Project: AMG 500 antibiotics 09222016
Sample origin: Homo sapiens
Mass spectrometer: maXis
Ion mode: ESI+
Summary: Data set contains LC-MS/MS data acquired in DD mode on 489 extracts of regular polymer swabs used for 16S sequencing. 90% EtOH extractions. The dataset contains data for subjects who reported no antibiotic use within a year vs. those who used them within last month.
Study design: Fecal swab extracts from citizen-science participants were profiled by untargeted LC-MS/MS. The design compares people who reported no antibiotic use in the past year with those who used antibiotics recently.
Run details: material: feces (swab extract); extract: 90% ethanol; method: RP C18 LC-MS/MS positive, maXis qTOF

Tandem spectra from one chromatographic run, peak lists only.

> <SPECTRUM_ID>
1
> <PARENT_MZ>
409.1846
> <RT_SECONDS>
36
          m/z abundance [%]
     409.1829            83
     407.1888           100
     349.1825             9

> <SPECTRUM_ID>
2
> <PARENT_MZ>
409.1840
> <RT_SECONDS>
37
          m/z abundance [%]
     409.1824            66
     407.1878           100
     350.1864             2
     349.1842            14

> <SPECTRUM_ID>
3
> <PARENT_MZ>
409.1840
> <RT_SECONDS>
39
          m/z abundance [%]
     409.1849            53
     407.1889           100
     350.1791             2
     349.1815            12

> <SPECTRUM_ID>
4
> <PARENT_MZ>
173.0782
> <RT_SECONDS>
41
          m/z abundance [%]
     173.0813           100
     167.9739            11
     155.1039            14
     150.0118             7
     149.9390            11
     148.9822            14
     146.9963             4
     143.9763             8
     132.0003            18
     122.0186            12
     114.0518            13
     109.9578             9
     109.0986             8
     107.9502            12
      90.9026             9
      86.0851            13
      84.9640            14

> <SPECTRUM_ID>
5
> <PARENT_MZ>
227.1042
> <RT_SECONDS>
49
          m/z abundance [%]
     227.1031           100
     207.0472             5
     205.0789             4
     182.9827             3
     181.9482             9
     181.0273             4
     163.9402             3
     163.0230             6
     161.0638            12
     153.9585             3
     141.0058             5
     139.0494             5
     136.0747             3
     122.0353             6
     121.0663             5
     117.9791             4
     114.9559             4
      90.9448             4

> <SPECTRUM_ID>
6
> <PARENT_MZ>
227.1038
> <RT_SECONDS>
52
          m/z abundance [%]
     227.1038           100
     207.0492             8
     205.0901             7
     205.0447             8
     202.9293            10
     186.9469             7
     181.0401            20
     179.9599             6
     163.9435            14
     163.0244             6
     161.9786             8
     156.9689             7
     151.0566             7
     142.0065             7
     129.9425             8
     127.9762             9
     126.0424             9
     123.9392             7
     119.9755             7
     100.9454             6
      95.9727             6
      79.0542             8

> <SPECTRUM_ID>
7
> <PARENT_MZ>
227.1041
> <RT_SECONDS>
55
          m/z abundance [%]
     227.1042           100
     209.1558             6
     207.0986             7
     207.0585            15
     204.9629            13
     202.9782             7
     189.0432             8
     186.9534            12
     184.9649             8
     181.9551             9
     181.0373             9
     179.9585             9
     177.9811             7
     174.9852             7
     163.9683             7
     163.9412             7
     163.0276             7
     146.0037             8
     145.0192             9
     139.9982             8
     123.9446             6
     119.0021             6

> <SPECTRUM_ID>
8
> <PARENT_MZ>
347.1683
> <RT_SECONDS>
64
          m/z abundance [%]
     347.1700           100
     341.3639            10
     325.2566             7
     325.1172             7
     319.1457             6
     299.9595             5
     299.1892             7
     293.0687             7
     280.8577             6
     275.9171            12
     274.8153             7
     249.0015             7
     243.0209             8
     239.1015             7
     235.0905             7
     230.1341             6
     215.0728             6
     194.9478            10
     179.1409             6
     144.9557             7
     129.0507             7
      81.0688             9

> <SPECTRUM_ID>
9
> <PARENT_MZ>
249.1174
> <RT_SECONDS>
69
          m/z abundance [%]
     249.1173           100
     244.8033            13
     236.0878             6
     233.0582            15
     227.1031            11
     227.0518             6
     216.0363             4
     207.0537            22
     203.9302             8
     187.0991             9
     185.9234             7
     181.0412             9
     174.8949             3
     161.0655             7
     151.0859             9
     145.0200             9
     137.9637             7
     135.9472             8
     114.9637            10
     107.0861            11
     100.9897             6
      89.0563            11

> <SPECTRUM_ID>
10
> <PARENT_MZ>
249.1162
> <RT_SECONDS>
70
          m/z abundance [%]
     249.1159           100
     247.0854             8
     235.9634             8
     233.0654            10
     227.1107             8
     226.9538             6
     223.8326             5
     211.0266             5
     205.0912            14
     204.9407             5
     195.0139             8
     189.0394            11
     183.0735            14
     181.0383            10
     174.0760             7
     164.0343             6
     163.0275            20
     155.0240             7
     145.0173            13
     139.0526            10
     113.9621            11
     105.0683             7

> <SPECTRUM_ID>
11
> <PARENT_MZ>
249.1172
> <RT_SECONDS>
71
          m/z abundance [%]
     249.1183           100
     241.0348             2
     235.9644             5
     233.0656             8
     225.0595             5
     222.0969             5
     219.9357             4
     217.8871             6
     216.9673             4
     207.0525            14
     199.0444             2
     189.8103             3
     167.0223             5
     163.0271            10
     161.0656            11
     161.0090             5
     143.0003             4
     141.9559             4

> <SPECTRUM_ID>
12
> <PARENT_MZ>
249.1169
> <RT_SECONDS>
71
          m/z abundance [%]
     249.1182           100
     244.1432             4
     242.0533             7
     229.0098             3
     215.1146            10
     214.0325             7
     207.0513            17
     206.1504             4
     203.9364             5
     198.9492             4
     193.0836             3
     189.0499            10
     189.0221             6
     188.0696             5
     183.0794             8
     181.0277             4
     179.0215             6
     177.9570             9
     174.0857             8
     145.0171             4
     126.0469             6
     119.0012            10
